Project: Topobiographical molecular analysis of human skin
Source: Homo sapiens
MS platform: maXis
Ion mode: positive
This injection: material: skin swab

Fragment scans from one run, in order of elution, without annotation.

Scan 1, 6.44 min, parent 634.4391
<peak_list>
  <p mass="111.048" rel_int="217"/>
  <p mass="118.078" rel_int="322"/>
  <p mass="131.084" rel_int="395"/>
  <p mass="210.112" rel_int="201"/>
  <p mass="219.115" rel_int="209"/>
  <p mass="221.138" rel_int="242"/>
  <p mass="238.142" rel_int="290"/>
  <p mass="252.143" rel_int="242"/>
  <p mass="257.190" rel_int="201"/>
  <p mass="280.120" rel_int="226"/>
  <p mass="283.236" rel_int="209"/>
  <p mass="291.227" rel_int="250"/>
  <p mass="295.147" rel_int="201"/>
  <p mass="309.181" rel_int="209"/>
  <p mass="337.103" rel_int="846"/>
  <p mass="338.101" rel_int="371"/>
  <p mass="367.141" rel_int="314"/>
  <p mass="398.269" rel_int="234"/>
  <p mass="415.246" rel_int="226"/>
  <p mass="421.300" rel_int="209"/>
  <p mass="454.348" rel_int="290"/>
  <p mass="597.452" rel_int="306"/>
  <p mass="616.449" rel_int="226"/>
  <p mass="617.431" rel_int="999"/>
  <p mass="618.429" rel_int="427"/>
  <p mass="619.430" rel_int="250"/>
  <p mass="631.338" rel_int="226"/>
  <p mass="631.420" rel_int="266"/>
</peak_list>

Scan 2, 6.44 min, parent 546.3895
<peak_list>
  <p mass="109.105" rel_int="97"/>
  <p mass="133.085" rel_int="102"/>
  <p mass="133.102" rel_int="130"/>
  <p mass="163.112" rel_int="106"/>
  <p mass="191.104" rel_int="102"/>
  <p mass="193.123" rel_int="102"/>
  <p mass="209.116" rel_int="162"/>
  <p mass="211.126" rel_int="162"/>
  <p mass="247.204" rel_int="146"/>
  <p mass="269.178" rel_int="102"/>
  <p mass="281.166" rel_int="106"/>
  <p mass="281.249" rel_int="191"/>
  <p mass="283.183" rel_int="134"/>
  <p mass="291.225" rel_int="106"/>
  <p mass="336.258" rel_int="134"/>
  <p mass="337.103" rel_int="162"/>
  <p mass="381.197" rel_int="102"/>
  <p mass="397.282" rel_int="102"/>
  <p mass="403.232" rel_int="183"/>
  <p mass="411.289" rel_int="110"/>
  <p mass="495.370" rel_int="106"/>
  <p mass="509.356" rel_int="158"/>
  <p mass="511.335" rel_int="118"/>
  <p mass="517.239" rel_int="106"/>
  <p mass="529.372" rel_int="840"/>
  <p mass="530.375" rel_int="300"/>
  <p mass="543.372" rel_int="118"/>
  <p mass="546.398" rel_int="999"/>
</peak_list>

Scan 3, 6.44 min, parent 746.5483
<peak_list>
  <p mass="109.063" rel_int="311"/>
  <p mass="109.098" rel_int="337"/>
  <p mass="124.079" rel_int="337"/>
  <p mass="125.093" rel_int="311"/>
  <p mass="173.115" rel_int="350"/>
  <p mass="192.145" rel_int="298"/>
  <p mass="196.128" rel_int="324"/>
  <p mass="213.094" rel_int="311"/>
  <p mass="221.159" rel_int="337"/>
  <p mass="233.074" rel_int="376"/>
  <p mass="267.195" rel_int="311"/>
  <p mass="282.157" rel_int="415"/>
  <p mass="285.187" rel_int="506"/>
  <p mass="297.073" rel_int="363"/>
  <p mass="366.247" rel_int="441"/>
  <p mass="379.274" rel_int="311"/>
  <p mass="413.263" rel_int="402"/>
  <p mass="448.546" rel_int="311"/>
  <p mass="502.920" rel_int="337"/>
  <p mass="541.393" rel_int="363"/>
  <p mass="547.325" rel_int="311"/>
  <p mass="692.401" rel_int="441"/>
  <p mass="726.496" rel_int="324"/>
  <p mass="729.526" rel_int="571"/>
  <p mass="743.003" rel_int="324"/>
  <p mass="743.399" rel_int="648"/>
  <p mass="743.440" rel_int="415"/>
  <p mass="744.545" rel_int="999"/>
</peak_list>

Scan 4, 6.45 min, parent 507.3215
<peak_list>
  <p mass="92.058" rel_int="78"/>
  <p mass="99.043" rel_int="99"/>
  <p mass="111.082" rel_int="75"/>
  <p mass="119.089" rel_int="95"/>
  <p mass="137.095" rel_int="75"/>
  <p mass="143.103" rel_int="136"/>
  <p mass="153.126" rel_int="78"/>
  <p mass="161.130" rel_int="78"/>
  <p mass="165.096" rel_int="95"/>
  <p mass="177.110" rel_int="95"/>
  <p mass="188.105" rel_int="85"/>
  <p mass="233.159" rel_int="82"/>
  <p mass="251.127" rel_int="89"/>
  <p mass="253.113" rel_int="116"/>
  <p mass="329.205" rel_int="78"/>
  <p mass="340.213" rel_int="78"/>
  <p mass="341.238" rel_int="92"/>
  <p mass="351.171" rel_int="78"/>
  <p mass="365.118" rel_int="82"/>
  <p mass="421.221" rel_int="99"/>
  <p mass="425.202" rel_int="99"/>
  <p mass="429.328" rel_int="89"/>
  <p mass="471.011" rel_int="82"/>
  <p mass="485.811" rel_int="92"/>
  <p mass="491.367" rel_int="140"/>
  <p mass="492.316" rel_int="82"/>
  <p mass="505.311" rel_int="184"/>
  <p mass="507.327" rel_int="999"/>
</peak_list>

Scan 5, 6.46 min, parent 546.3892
<peak_list>
  <p mass="103.054" rel_int="78"/>
  <p mass="132.089" rel_int="69"/>
  <p mass="133.084" rel_int="144"/>
  <p mass="161.117" rel_int="69"/>
  <p mass="191.110" rel_int="83"/>
  <p mass="221.140" rel_int="132"/>
  <p mass="261.154" rel_int="81"/>
  <p mass="277.170" rel_int="75"/>
  <p mass="279.154" rel_int="101"/>
  <p mass="291.230" rel_int="150"/>
  <p mass="297.162" rel_int="72"/>
  <p mass="315.178" rel_int="158"/>
  <p mass="335.256" rel_int="98"/>
  <p mass="337.104" rel_int="164"/>
  <p mass="365.706" rel_int="72"/>
  <p mass="403.234" rel_int="248"/>
  <p mass="404.233" rel_int="83"/>
  <p mass="411.275" rel_int="109"/>
  <p mass="436.663" rel_int="75"/>
  <p mass="451.321" rel_int="158"/>
  <p mass="469.329" rel_int="72"/>
  <p mass="509.349" rel_int="78"/>
  <p mass="516.328" rel_int="78"/>
  <p mass="516.809" rel_int="72"/>
  <p mass="529.373" rel_int="999"/>
  <p mass="530.377" rel_int="291"/>
  <p mass="531.371" rel_int="78"/>
  <p mass="546.396" rel_int="717"/>
</peak_list>

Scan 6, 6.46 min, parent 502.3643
<peak_list>
  <p mass="104.064" rel_int="75"/>
  <p mass="117.065" rel_int="67"/>
  <p mass="127.109" rel_int="70"/>
  <p mass="133.086" rel_int="94"/>
  <p mass="147.080" rel_int="65"/>
  <p mass="165.089" rel_int="83"/>
  <p mass="178.116" rel_int="67"/>
  <p mass="189.161" rel_int="65"/>
  <p mass="194.106" rel_int="65"/>
  <p mass="197.014" rel_int="73"/>
  <p mass="221.139" rel_int="127"/>
  <p mass="235.133" rel_int="118"/>
  <p mass="248.205" rel_int="67"/>
  <p mass="261.106" rel_int="78"/>
  <p mass="291.231" rel_int="148"/>
  <p mass="297.247" rel_int="67"/>
  <p mass="315.182" rel_int="105"/>
  <p mass="342.292" rel_int="105"/>
  <p mass="359.205" rel_int="501"/>
  <p mass="360.210" rel_int="162"/>
  <p mass="401.179" rel_int="70"/>
  <p mass="425.311" rel_int="81"/>
  <p mass="444.232" rel_int="67"/>
  <p mass="467.352" rel_int="75"/>
  <p mass="472.777" rel_int="75"/>
  <p mass="485.346" rel_int="999"/>
  <p mass="486.349" rel_int="323"/>
  <p mass="500.307" rel_int="97"/>
</peak_list>

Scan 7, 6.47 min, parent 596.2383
<peak_list>
  <p mass="105.033" rel_int="508"/>
  <p mass="106.036" rel_int="40"/>
  <p mass="149.059" rel_int="447"/>
  <p mass="150.061" rel_int="95"/>
  <p mass="163.075" rel_int="999"/>
  <p mass="164.078" rel_int="76"/>
  <p mass="193.085" rel_int="252"/>
  <p mass="194.088" rel_int="29"/>
  <p mass="221.116" rel_int="127"/>
  <p mass="222.119" rel_int="50"/>
  <p mass="223.117" rel_int="23"/>
  <p mass="271.262" rel_int="21"/>
  <p mass="326.219" rel_int="22"/>
  <p mass="341.101" rel_int="314"/>
  <p mass="342.103" rel_int="48"/>
  <p mass="343.108" rel_int="30"/>
  <p mass="369.134" rel_int="45"/>
  <p mass="370.134" rel_int="25"/>
  <p mass="399.142" rel_int="81"/>
  <p mass="400.145" rel_int="35"/>
  <p mass="414.169" rel_int="22"/>
  <p mass="415.246" rel_int="21"/>
  <p mass="579.223" rel_int="22"/>
</peak_list>

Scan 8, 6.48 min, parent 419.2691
<peak_list>
  <p mass="105.033" rel_int="292"/>
  <p mass="112.086" rel_int="67"/>
  <p mass="115.058" rel_int="76"/>
  <p mass="127.075" rel_int="79"/>
  <p mass="134.973" rel_int="79"/>
  <p mass="149.030" rel_int="67"/>
  <p mass="151.005" rel_int="64"/>
  <p mass="153.091" rel_int="64"/>
  <p mass="155.107" rel_int="79"/>
  <p mass="163.075" rel_int="941"/>
  <p mass="164.078" rel_int="161"/>
  <p mass="165.078" rel_int="70"/>
  <p mass="177.117" rel_int="82"/>
  <p mass="183.099" rel_int="67"/>
  <p mass="205.196" rel_int="64"/>
  <p mass="207.211" rel_int="64"/>
  <p mass="221.114" rel_int="64"/>
  <p mass="227.243" rel_int="64"/>
  <p mass="237.119" rel_int="97"/>
  <p mass="246.220" rel_int="73"/>
  <p mass="263.158" rel_int="70"/>
  <p mass="264.097" rel_int="79"/>
  <p mass="265.171" rel_int="67"/>
  <p mass="288.220" rel_int="70"/>
  <p mass="333.277" rel_int="67"/>
  <p mass="356.691" rel_int="73"/>
  <p mass="395.228" rel_int="82"/>
  <p mass="419.275" rel_int="999"/>
</peak_list>

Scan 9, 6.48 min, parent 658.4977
<peak_list>
  <p mass="110.070" rel_int="117"/>
  <p mass="121.100" rel_int="182"/>
  <p mass="125.099" rel_int="165"/>
  <p mass="133.086" rel_int="165"/>
  <p mass="137.095" rel_int="130"/>
  <p mass="144.086" rel_int="109"/>
  <p mass="163.075" rel_int="230"/>
  <p mass="221.141" rel_int="130"/>
  <p mass="227.128" rel_int="143"/>
  <p mass="271.268" rel_int="109"/>
  <p mass="274.207" rel_int="117"/>
  <p mass="275.200" rel_int="113"/>
  <p mass="295.164" rel_int="117"/>
  <p mass="311.213" rel_int="113"/>
  <p mass="365.135" rel_int="999"/>
  <p mass="366.134" rel_int="178"/>
  <p mass="435.326" rel_int="122"/>
  <p mass="439.333" rel_int="122"/>
  <p mass="451.287" rel_int="109"/>
  <p mass="453.335" rel_int="226"/>
  <p mass="454.330" rel_int="148"/>
  <p mass="501.333" rel_int="113"/>
  <p mass="528.860" rel_int="109"/>
  <p mass="639.482" rel_int="126"/>
  <p mass="641.385" rel_int="152"/>
  <p mass="641.481" rel_int="382"/>
  <p mass="642.483" rel_int="222"/>
  <p mass="656.494" rel_int="321"/>
</peak_list>

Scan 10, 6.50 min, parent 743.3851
<peak_list>
  <p mass="97.099" rel_int="36"/>
  <p mass="189.113" rel_int="26"/>
  <p mass="227.128" rel_int="35"/>
  <p mass="228.121" rel_int="23"/>
  <p mass="313.272" rel_int="33"/>
  <p mass="483.366" rel_int="999"/>
  <p mass="484.370" rel_int="297"/>
  <p mass="485.371" rel_int="43"/>
  <p mass="487.152" rel_int="29"/>
  <p mass="555.293" rel_int="26"/>
  <p mass="725.396" rel_int="23"/>
</peak_list>

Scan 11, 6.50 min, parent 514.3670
<peak_list>
  <p mass="127.152" rel_int="117"/>
  <p mass="133.084" rel_int="208"/>
  <p mass="148.037" rel_int="117"/>
  <p mass="177.110" rel_int="162"/>
  <p mass="210.115" rel_int="108"/>
  <p mass="227.125" rel_int="146"/>
  <p mass="232.127" rel_int="121"/>
  <p mass="261.130" rel_int="175"/>
  <p mass="271.222" rel_int="108"/>
  <p mass="300.148" rel_int="112"/>
  <p mass="301.092" rel_int="117"/>
  <p mass="345.242" rel_int="117"/>
  <p mass="375.231" rel_int="112"/>
  <p mass="414.764" rel_int="229"/>
  <p mass="417.741" rel_int="158"/>
  <p mass="428.793" rel_int="125"/>
  <p mass="496.334" rel_int="125"/>
  <p mass="497.328" rel_int="133"/>
  <p mass="497.360" rel_int="150"/>
  <p mass="499.359" rel_int="150"/>
  <p mass="505.862" rel_int="999"/>
  <p mass="506.368" rel_int="500"/>
  <p mass="506.876" rel_int="225"/>
  <p mass="508.338" rel_int="275"/>
  <p mass="510.853" rel_int="133"/>
  <p mass="511.310" rel_int="146"/>
  <p mass="512.323" rel_int="500"/>
  <p mass="512.837" rel_int="158"/>
</peak_list>

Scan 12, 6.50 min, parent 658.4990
<peak_list>
  <p mass="115.054" rel_int="70"/>
  <p mass="118.076" rel_int="50"/>
  <p mass="125.093" rel_int="52"/>
  <p mass="191.110" rel_int="52"/>
  <p mass="191.146" rel_int="50"/>
  <p mass="221.144" rel_int="102"/>
  <p mass="225.159" rel_int="56"/>
  <p mass="227.141" rel_int="50"/>
  <p mass="246.164" rel_int="58"/>
  <p mass="265.163" rel_int="50"/>
  <p mass="276.138" rel_int="56"/>
  <p mass="315.291" rel_int="82"/>
  <p mass="365.140" rel_int="139"/>
  <p mass="371.229" rel_int="92"/>
  <p mass="411.244" rel_int="50"/>
  <p mass="415.229" rel_int="78"/>
  <p mass="450.323" rel_int="64"/>
  <p mass="455.308" rel_int="68"/>
  <p mass="485.324" rel_int="76"/>
  <p mass="500.393" rel_int="86"/>
  <p mass="504.298" rel_int="52"/>
  <p mass="625.409" rel_int="50"/>
  <p mass="626.392" rel_int="76"/>
  <p mass="641.413" rel_int="64"/>
  <p mass="641.488" rel_int="235"/>
  <p mass="642.484" rel_int="137"/>
  <p mass="656.496" rel_int="213"/>
  <p mass="658.508" rel_int="999"/>
</peak_list>

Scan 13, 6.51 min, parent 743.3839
<peak_list>
  <p mass="97.098" rel_int="27"/>
  <p mass="125.096" rel_int="34"/>
  <p mass="153.089" rel_int="22"/>
  <p mass="171.103" rel_int="25"/>
  <p mass="227.121" rel_int="27"/>
  <p mass="313.271" rel_int="54"/>
  <p mass="469.155" rel_int="21"/>
  <p mass="482.270" rel_int="28"/>
  <p mass="483.366" rel_int="999"/>
  <p mass="484.371" rel_int="357"/>
  <p mass="485.373" rel_int="77"/>
  <p mass="487.161" rel_int="40"/>
  <p mass="707.401" rel_int="22"/>
  <p mass="725.386" rel_int="33"/>
  <p mass="729.540" rel_int="38"/>
  <p mass="730.534" rel_int="38"/>
</peak_list>

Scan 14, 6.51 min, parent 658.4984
<peak_list>
  <p mass="93.129" rel_int="222"/>
  <p mass="131.087" rel_int="200"/>
  <p mass="151.112" rel_int="192"/>
  <p mass="163.074" rel_int="370"/>
  <p mass="176.147" rel_int="200"/>
  <p mass="182.078" rel_int="244"/>
  <p mass="230.160" rel_int="192"/>
  <p mass="246.192" rel_int="222"/>
  <p mass="276.151" rel_int="185"/>
  <p mass="309.163" rel_int="200"/>
  <p mass="313.214" rel_int="185"/>
  <p mass="321.256" rel_int="341"/>
  <p mass="359.319" rel_int="237"/>
  <p mass="365.127" rel_int="252"/>
  <p mass="366.137" rel_int="200"/>
  <p mass="427.279" rel_int="207"/>
  <p mass="434.316" rel_int="281"/>
  <p mass="459.283" rel_int="252"/>
  <p mass="469.321" rel_int="303"/>
  <p mass="532.258" rel_int="192"/>
  <p mass="560.841" rel_int="192"/>
  <p mass="639.435" rel_int="326"/>
  <p mass="641.385" rel_int="222"/>
  <p mass="641.481" rel_int="999"/>
  <p mass="642.489" rel_int="518"/>
  <p mass="643.485" rel_int="281"/>
  <p mass="656.445" rel_int="222"/>
  <p mass="656.495" rel_int="555"/>
</peak_list>

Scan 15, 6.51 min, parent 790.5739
<peak_list>
  <p mass="105.070" rel_int="379"/>
  <p mass="137.096" rel_int="448"/>
  <p mass="163.074" rel_int="413"/>
  <p mass="164.073" rel_int="396"/>
  <p mass="181.121" rel_int="413"/>
  <p mass="183.206" rel_int="534"/>
  <p mass="194.159" rel_int="379"/>
  <p mass="199.116" rel_int="379"/>
  <p mass="207.129" rel_int="534"/>
  <p mass="251.150" rel_int="465"/>
  <p mass="263.087" rel_int="482"/>
  <p mass="271.262" rel_int="379"/>
  <p mass="286.990" rel_int="430"/>
  <p mass="330.114" rel_int="396"/>
  <p mass="373.262" rel_int="396"/>
  <p mass="415.221" rel_int="396"/>
  <p mass="423.920" rel_int="482"/>
  <p mass="461.278" rel_int="396"/>
  <p mass="528.586" rel_int="379"/>
  <p mass="592.369" rel_int="396"/>
  <p mass="734.179" rel_int="430"/>
  <p mass="773.561" rel_int="947"/>
  <p mass="774.561" rel_int="999"/>
  <p mass="775.599" rel_int="465"/>
  <p mass="780.883" rel_int="396"/>
  <p mass="786.454" rel_int="430"/>
  <p mass="788.374" rel_int="396"/>
  <p mass="788.501" rel_int="517"/>
</peak_list>

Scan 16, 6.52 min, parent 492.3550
<peak_list>
  <p mass="119.083" rel_int="95"/>
  <p mass="134.096" rel_int="99"/>
  <p mass="136.050" rel_int="91"/>
  <p mass="238.158" rel_int="106"/>
  <p mass="243.154" rel_int="95"/>
  <p mass="250.831" rel_int="95"/>
  <p mass="254.142" rel_int="91"/>
  <p mass="276.719" rel_int="95"/>
  <p mass="333.181" rel_int="132"/>
  <p mass="337.097" rel_int="132"/>
  <p mass="345.235" rel_int="91"/>
  <p mass="364.779" rel_int="91"/>
  <p mass="384.870" rel_int="106"/>
  <p mass="392.745" rel_int="190"/>
  <p mass="395.386" rel_int="95"/>
  <p mass="407.187" rel_int="113"/>
  <p mass="409.320" rel_int="102"/>
  <p mass="475.372" rel_int="132"/>
  <p mass="481.790" rel_int="106"/>
  <p mass="483.846" rel_int="999"/>
  <p mass="484.352" rel_int="296"/>
  <p mass="484.847" rel_int="256"/>
  <p mass="485.844" rel_int="95"/>
  <p mass="486.329" rel_int="604"/>
  <p mass="486.830" rel_int="252"/>
  <p mass="489.346" rel_int="139"/>
  <p mass="490.309" rel_int="329"/>
  <p mass="490.811" rel_int="135"/>
</peak_list>

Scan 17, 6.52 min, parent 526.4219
<peak_list>
  <p mass="95.048" rel_int="115"/>
  <p mass="127.149" rel_int="139"/>
  <p mass="133.085" rel_int="221"/>
  <p mass="164.912" rel_int="89"/>
  <p mass="177.112" rel_int="353"/>
  <p mass="181.194" rel_int="92"/>
  <p mass="199.124" rel_int="96"/>
  <p mass="221.135" rel_int="171"/>
  <p mass="227.128" rel_int="158"/>
  <p mass="227.230" rel_int="122"/>
  <p mass="231.168" rel_int="86"/>
  <p mass="245.131" rel_int="148"/>
  <p mass="245.222" rel_int="102"/>
  <p mass="266.166" rel_int="82"/>
  <p mass="327.200" rel_int="293"/>
  <p mass="337.272" rel_int="105"/>
  <p mass="441.258" rel_int="86"/>
  <p mass="456.268" rel_int="82"/>
  <p mass="494.313" rel_int="201"/>
  <p mass="507.374" rel_int="188"/>
  <p mass="508.383" rel_int="148"/>
  <p mass="509.339" rel_int="139"/>
  <p mass="509.404" rel_int="999"/>
  <p mass="510.402" rel_int="158"/>
  <p mass="523.351" rel_int="86"/>
  <p mass="524.363" rel_int="142"/>
  <p mass="524.415" rel_int="274"/>
  <p mass="526.430" rel_int="663"/>
</peak_list>

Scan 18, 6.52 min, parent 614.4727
<peak_list>
  <p mass="109.099" rel_int="136"/>
  <p mass="133.084" rel_int="86"/>
  <p mass="145.105" rel_int="93"/>
  <p mass="149.057" rel_int="132"/>
  <p mass="167.110" rel_int="100"/>
  <p mass="177.112" rel_int="111"/>
  <p mass="181.036" rel_int="86"/>
  <p mass="184.130" rel_int="89"/>
  <p mass="194.112" rel_int="89"/>
  <p mass="210.109" rel_int="115"/>
  <p mass="225.129" rel_int="93"/>
  <p mass="240.193" rel_int="86"/>
  <p mass="243.154" rel_int="86"/>
  <p mass="261.109" rel_int="89"/>
  <p mass="265.166" rel_int="132"/>
  <p mass="309.198" rel_int="136"/>
  <p mass="315.124" rel_int="115"/>
  <p mass="337.103" rel_int="136"/>
  <p mass="353.223" rel_int="143"/>
  <p mass="415.255" rel_int="150"/>
  <p mass="527.316" rel_int="97"/>
  <p mass="531.387" rel_int="93"/>
  <p mass="559.933" rel_int="89"/>
  <p mass="595.436" rel_int="172"/>
  <p mass="597.458" rel_int="999"/>
  <p mass="598.459" rel_int="265"/>
  <p mass="599.466" rel_int="183"/>
  <p mass="612.472" rel_int="304"/>
</peak_list>

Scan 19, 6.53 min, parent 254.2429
<peak_list>
  <p mass="95.089" rel_int="218"/>
  <p mass="97.063" rel_int="278"/>
  <p mass="97.103" rel_int="297"/>
  <p mass="100.075" rel_int="387"/>
  <p mass="103.078" rel_int="151"/>
  <p mass="107.088" rel_int="157"/>
  <p mass="109.098" rel_int="200"/>
  <p mass="110.095" rel_int="170"/>
  <p mass="111.081" rel_int="357"/>
  <p mass="111.114" rel_int="242"/>
  <p mass="114.092" rel_int="394"/>
  <p mass="121.103" rel_int="151"/>
  <p mass="125.094" rel_int="145"/>
  <p mass="128.107" rel_int="200"/>
  <p mass="135.116" rel_int="533"/>
  <p mass="139.111" rel_int="157"/>
  <p mass="142.121" rel_int="291"/>
  <p mass="156.138" rel_int="278"/>
  <p mass="159.122" rel_int="206"/>
  <p mass="163.071" rel_int="242"/>
  <p mass="170.154" rel_int="230"/>
  <p mass="177.159" rel_int="164"/>
  <p mass="184.168" rel_int="206"/>
  <p mass="197.115" rel_int="164"/>
  <p mass="198.186" rel_int="272"/>
  <p mass="219.211" rel_int="999"/>
  <p mass="220.211" rel_int="327"/>
  <p mass="237.220" rel_int="381"/>
</peak_list>

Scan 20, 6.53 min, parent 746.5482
<peak_list>
  <p mass="95.084" rel_int="137"/>
  <p mass="97.100" rel_int="224"/>
  <p mass="127.062" rel_int="153"/>
  <p mass="162.128" rel_int="169"/>
  <p mass="167.146" rel_int="147"/>
  <p mass="175.091" rel_int="137"/>
  <p mass="177.113" rel_int="268"/>
  <p mass="221.134" rel_int="153"/>
  <p mass="255.087" rel_int="137"/>
  <p mass="283.166" rel_int="218"/>
  <p mass="313.193" rel_int="137"/>
  <p mass="313.274" rel_int="246"/>
  <p mass="328.945" rel_int="137"/>
  <p mass="353.217" rel_int="175"/>
  <p mass="406.260" rel_int="164"/>
  <p mass="476.255" rel_int="137"/>
  <p mass="483.367" rel_int="999"/>
  <p mass="484.365" rel_int="366"/>
  <p mass="485.368" rel_int="388"/>
  <p mass="499.892" rel_int="137"/>
  <p mass="552.253" rel_int="137"/>
  <p mass="555.280" rel_int="137"/>
  <p mass="676.448" rel_int="147"/>
  <p mass="729.529" rel_int="573"/>
  <p mass="730.537" rel_int="399"/>
  <p mass="731.530" rel_int="153"/>
  <p mass="743.427" rel_int="169"/>
  <p mass="744.513" rel_int="153"/>
</peak_list>

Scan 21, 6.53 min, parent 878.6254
<peak_list>
  <p mass="109.098" rel_int="400"/>
  <p mass="133.088" rel_int="449"/>
  <p mass="137.097" rel_int="349"/>
  <p mass="145.059" rel_int="366"/>
  <p mass="146.981" rel_int="416"/>
  <p mass="175.103" rel_int="449"/>
  <p mass="179.107" rel_int="366"/>
  <p mass="219.120" rel_int="483"/>
  <p mass="228.128" rel_int="383"/>
  <p mass="242.052" rel_int="366"/>
  <p mass="249.043" rel_int="400"/>
  <p mass="265.162" rel_int="383"/>
  <p mass="271.267" rel_int="533"/>
  <p mass="283.171" rel_int="416"/>
  <p mass="283.216" rel_int="400"/>
  <p mass="298.947" rel_int="366"/>
  <p mass="327.202" rel_int="666"/>
  <p mass="359.253" rel_int="366"/>
  <p mass="387.183" rel_int="416"/>
  <p mass="421.280" rel_int="383"/>
  <p mass="507.299" rel_int="400"/>
  <p mass="617.361" rel_int="366"/>
  <p mass="624.291" rel_int="366"/>
  <p mass="644.375" rel_int="516"/>
  <p mass="667.923" rel_int="433"/>
  <p mass="686.507" rel_int="366"/>
  <p mass="807.531" rel_int="400"/>
  <p mass="861.612" rel_int="999"/>
</peak_list>

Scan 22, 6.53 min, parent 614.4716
<peak_list>
  <p mass="107.091" rel_int="224"/>
  <p mass="133.085" rel_int="301"/>
  <p mass="134.086" rel_int="215"/>
  <p mass="145.024" rel_int="215"/>
  <p mass="166.135" rel_int="232"/>
  <p mass="177.111" rel_int="370"/>
  <p mass="178.112" rel_int="362"/>
  <p mass="183.213" rel_int="224"/>
  <p mass="221.137" rel_int="603"/>
  <p mass="242.197" rel_int="224"/>
  <p mass="243.149" rel_int="388"/>
  <p mass="245.158" rel_int="232"/>
  <p mass="265.169" rel_int="370"/>
  <p mass="279.169" rel_int="215"/>
  <p mass="295.181" rel_int="276"/>
  <p mass="337.105" rel_int="379"/>
  <p mass="365.285" rel_int="241"/>
  <p mass="401.263" rel_int="224"/>
  <p mass="502.287" rel_int="232"/>
  <p mass="559.317" rel_int="232"/>
  <p mass="560.549" rel_int="241"/>
  <p mass="595.432" rel_int="422"/>
  <p mass="596.445" rel_int="448"/>
  <p mass="597.457" rel_int="999"/>
  <p mass="598.461" rel_int="456"/>
  <p mass="599.455" rel_int="276"/>
  <p mass="604.398" rel_int="241"/>
  <p mass="612.467" rel_int="525"/>
</peak_list>

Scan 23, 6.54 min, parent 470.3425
<peak_list>
  <p mass="133.087" rel_int="133"/>
  <p mass="177.116" rel_int="129"/>
  <p mass="183.212" rel_int="105"/>
  <p mass="188.104" rel_int="157"/>
  <p mass="211.102" rel_int="109"/>
  <p mass="233.074" rel_int="105"/>
  <p mass="249.099" rel_int="153"/>
  <p mass="265.165" rel_int="105"/>
  <p mass="362.717" rel_int="105"/>
  <p mass="370.734" rel_int="109"/>
  <p mass="371.738" rel_int="113"/>
  <p mass="373.213" rel_int="258"/>
  <p mass="433.333" rel_int="105"/>
  <p mass="446.792" rel_int="113"/>
  <p mass="451.362" rel_int="137"/>
  <p mass="452.372" rel_int="278"/>
  <p mass="454.352" rel_int="306"/>
  <p mass="455.295" rel_int="109"/>
  <p mass="455.344" rel_int="129"/>
  <p mass="461.835" rel_int="999"/>
  <p mass="462.337" rel_int="697"/>
  <p mass="462.837" rel_int="350"/>
  <p mass="463.811" rel_int="117"/>
  <p mass="464.308" rel_int="495"/>
  <p mass="464.819" rel_int="218"/>
  <p mass="466.281" rel_int="109"/>
  <p mass="468.390" rel_int="286"/>
  <p mass="470.348" rel_int="939"/>
</peak_list>

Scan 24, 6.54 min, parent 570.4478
<peak_list>
  <p mass="95.091" rel_int="179"/>
  <p mass="108.087" rel_int="179"/>
  <p mass="126.136" rel_int="186"/>
  <p mass="133.085" rel_int="379"/>
  <p mass="161.120" rel_int="193"/>
  <p mass="177.112" rel_int="475"/>
  <p mass="221.139" rel_int="344"/>
  <p mass="225.159" rel_int="186"/>
  <p mass="232.125" rel_int="337"/>
  <p mass="239.151" rel_int="303"/>
  <p mass="301.220" rel_int="186"/>
  <p mass="309.079" rel_int="200"/>
  <p mass="312.258" rel_int="193"/>
  <p mass="315.289" rel_int="331"/>
  <p mass="320.753" rel_int="172"/>
  <p mass="327.192" rel_int="248"/>
  <p mass="371.230" rel_int="737"/>
  <p mass="406.248" rel_int="200"/>
  <p mass="429.249" rel_int="186"/>
  <p mass="481.794" rel_int="193"/>
  <p mass="537.344" rel_int="193"/>
  <p mass="549.864" rel_int="179"/>
  <p mass="551.422" rel_int="324"/>
  <p mass="553.432" rel_int="999"/>
  <p mass="554.432" rel_int="751"/>
  <p mass="567.335" rel_int="193"/>
  <p mass="567.385" rel_int="227"/>
  <p mass="568.436" rel_int="661"/>
</peak_list>

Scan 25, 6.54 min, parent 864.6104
<peak_list>
  <p mass="105.068" rel_int="430"/>
  <p mass="135.098" rel_int="396"/>
  <p mass="157.082" rel_int="430"/>
  <p mass="161.097" rel_int="448"/>
  <p mass="165.091" rel_int="413"/>
  <p mass="217.147" rel_int="430"/>
  <p mass="223.144" rel_int="396"/>
  <p mass="247.145" rel_int="396"/>
  <p mass="253.170" rel_int="551"/>
  <p mass="311.222" rel_int="413"/>
  <p mass="367.130" rel_int="413"/>
  <p mass="409.269" rel_int="413"/>
  <p mass="445.289" rel_int="430"/>
  <p mass="451.671" rel_int="465"/>
  <p mass="458.262" rel_int="430"/>
  <p mass="459.130" rel_int="413"/>
  <p mass="521.278" rel_int="413"/>
  <p mass="538.926" rel_int="448"/>
  <p mass="680.399" rel_int="568"/>
  <p mass="796.545" rel_int="482"/>
  <p mass="800.359" rel_int="430"/>
  <p mass="821.516" rel_int="413"/>
  <p mass="847.590" rel_int="500"/>
  <p mass="848.588" rel_int="809"/>
  <p mass="861.528" rel_int="465"/>
  <p mass="861.620" rel_int="482"/>
  <p mass="862.523" rel_int="430"/>
  <p mass="862.620" rel_int="999"/>
</peak_list>

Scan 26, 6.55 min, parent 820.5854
<peak_list>
  <p mass="95.083" rel_int="123"/>
  <p mass="109.065" rel_int="143"/>
  <p mass="127.077" rel_int="128"/>
  <p mass="133.085" rel_int="369"/>
  <p mass="134.089" rel_int="118"/>
  <p mass="177.112" rel_int="164"/>
  <p mass="184.068" rel_int="128"/>
  <p mass="185.130" rel_int="118"/>
  <p mass="221.138" rel_int="272"/>
  <p mass="274.113" rel_int="138"/>
  <p mass="282.183" rel_int="133"/>
  <p mass="289.180" rel_int="159"/>
  <p mass="325.198" rel_int="118"/>
  <p mass="339.199" rel_int="118"/>
  <p mass="385.182" rel_int="138"/>
  <p mass="387.116" rel_int="118"/>
  <p mass="402.714" rel_int="128"/>
  <p mass="471.058" rel_int="138"/>
  <p mass="476.333" rel_int="118"/>
  <p mass="529.326" rel_int="118"/>
  <p mass="648.940" rel_int="154"/>
  <p mass="651.805" rel_int="148"/>
  <p mass="781.417" rel_int="128"/>
  <p mass="803.573" rel_int="999"/>
  <p mass="804.577" rel_int="302"/>
  <p mass="816.186" rel_int="138"/>
  <p mass="817.584" rel_int="359"/>
  <p mass="818.589" rel_int="148"/>
</peak_list>

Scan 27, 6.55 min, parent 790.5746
<peak_list>
  <p mass="109.100" rel_int="224"/>
  <p mass="127.039" rel_int="233"/>
  <p mass="133.084" rel_int="448"/>
  <p mass="165.093" rel_int="215"/>
  <p mass="165.129" rel_int="233"/>
  <p mass="177.111" rel_int="336"/>
  <p mass="179.120" rel_int="215"/>
  <p mass="221.135" rel_int="336"/>
  <p mass="234.133" rel_int="252"/>
  <p mass="236.244" rel_int="224"/>
  <p mass="263.904" rel_int="308"/>
  <p mass="265.160" rel_int="392"/>
  <p mass="272.261" rel_int="317"/>
  <p mass="353.208" rel_int="233"/>
  <p mass="395.378" rel_int="224"/>
  <p mass="415.242" rel_int="224"/>
  <p mass="445.297" rel_int="261"/>
  <p mass="447.306" rel_int="233"/>
  <p mass="449.286" rel_int="299"/>
  <p mass="469.341" rel_int="261"/>
  <p mass="471.227" rel_int="224"/>
  <p mass="489.920" rel_int="261"/>
  <p mass="503.330" rel_int="289"/>
  <p mass="629.398" rel_int="429"/>
  <p mass="673.443" rel_int="308"/>
  <p mass="773.568" rel_int="915"/>
  <p mass="774.564" rel_int="999"/>
  <p mass="775.573" rel_int="252"/>
</peak_list>

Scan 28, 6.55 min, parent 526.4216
<peak_list>
  <p mass="121.099" rel_int="169"/>
  <p mass="133.086" rel_int="312"/>
  <p mass="141.091" rel_int="136"/>
  <p mass="177.113" rel_int="220"/>
  <p mass="181.191" rel_int="154"/>
  <p mass="211.096" rel_int="136"/>
  <p mass="221.139" rel_int="125"/>
  <p mass="227.130" rel_int="162"/>
  <p mass="230.151" rel_int="103"/>
  <p mass="243.142" rel_int="99"/>
  <p mass="245.137" rel_int="173"/>
  <p mass="263.197" rel_int="110"/>
  <p mass="263.230" rel_int="140"/>
  <p mass="309.191" rel_int="121"/>
  <p mass="315.282" rel_int="140"/>
  <p mass="327.201" rel_int="518"/>
  <p mass="328.207" rel_int="107"/>
  <p mass="329.203" rel_int="132"/>
  <p mass="473.240" rel_int="99"/>
  <p mass="491.368" rel_int="136"/>
  <p mass="494.302" rel_int="147"/>
  <p mass="507.369" rel_int="455"/>
  <p mass="509.345" rel_int="103"/>
  <p mass="509.403" rel_int="665"/>
  <p mass="510.409" rel_int="206"/>
  <p mass="524.417" rel_int="470"/>
  <p mass="524.844" rel_int="121"/>
  <p mass="526.429" rel_int="999"/>
</peak_list>

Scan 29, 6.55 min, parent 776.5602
<peak_list>
  <p mass="117.063" rel_int="103"/>
  <p mass="117.091" rel_int="197"/>
  <p mass="133.087" rel_int="180"/>
  <p mass="134.090" rel_int="111"/>
  <p mass="139.114" rel_int="99"/>
  <p mass="177.101" rel_int="103"/>
  <p mass="194.112" rel_int="99"/>
  <p mass="197.054" rel_int="99"/>
  <p mass="227.237" rel_int="103"/>
  <p mass="245.068" rel_int="137"/>
  <p mass="265.165" rel_int="202"/>
  <p mass="269.230" rel_int="99"/>
  <p mass="301.272" rel_int="99"/>
  <p mass="315.290" rel_int="129"/>
  <p mass="367.199" rel_int="107"/>
  <p mass="397.244" rel_int="99"/>
  <p mass="398.246" rel_int="150"/>
  <p mass="435.273" rel_int="107"/>
  <p mass="437.187" rel_int="150"/>
  <p mass="451.355" rel_int="116"/>
  <p mass="479.162" rel_int="103"/>
  <p mass="512.763" rel_int="99"/>
  <p mass="591.360" rel_int="141"/>
  <p mass="729.532" rel_int="107"/>
  <p mass="759.542" rel_int="999"/>
  <p mass="760.559" rel_int="287"/>
  <p mass="773.556" rel_int="210"/>
  <p mass="774.570" rel_int="176"/>
</peak_list>

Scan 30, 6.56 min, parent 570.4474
<peak_list>
  <p mass="117.067" rel_int="124"/>
  <p mass="117.089" rel_int="214"/>
  <p mass="129.091" rel_int="112"/>
  <p mass="133.084" rel_int="356"/>
  <p mass="155.098" rel_int="159"/>
  <p mass="177.111" rel_int="365"/>
  <p mass="187.126" rel_int="124"/>
  <p mass="221.136" rel_int="275"/>
  <p mass="228.949" rel_int="112"/>
  <p mass="243.153" rel_int="236"/>
  <p mass="271.261" rel_int="112"/>
  <p mass="301.721" rel_int="120"/>
  <p mass="309.190" rel_int="202"/>
  <p mass="312.669" rel_int="112"/>
  <p mass="327.198" rel_int="120"/>
  <p mass="345.179" rel_int="112"/>
  <p mass="363.166" rel_int="116"/>
  <p mass="371.226" rel_int="703"/>
  <p mass="472.291" rel_int="159"/>
  <p mass="524.754" rel_int="116"/>
  <p mass="539.332" rel_int="116"/>
  <p mass="551.415" rel_int="343"/>
  <p mass="552.010" rel_int="112"/>
  <p mass="553.430" rel_int="999"/>
  <p mass="554.432" rel_int="300"/>
  <p mass="560.844" rel_int="112"/>
  <p mass="567.571" rel_int="129"/>
  <p mass="568.438" rel_int="365"/>
</peak_list>
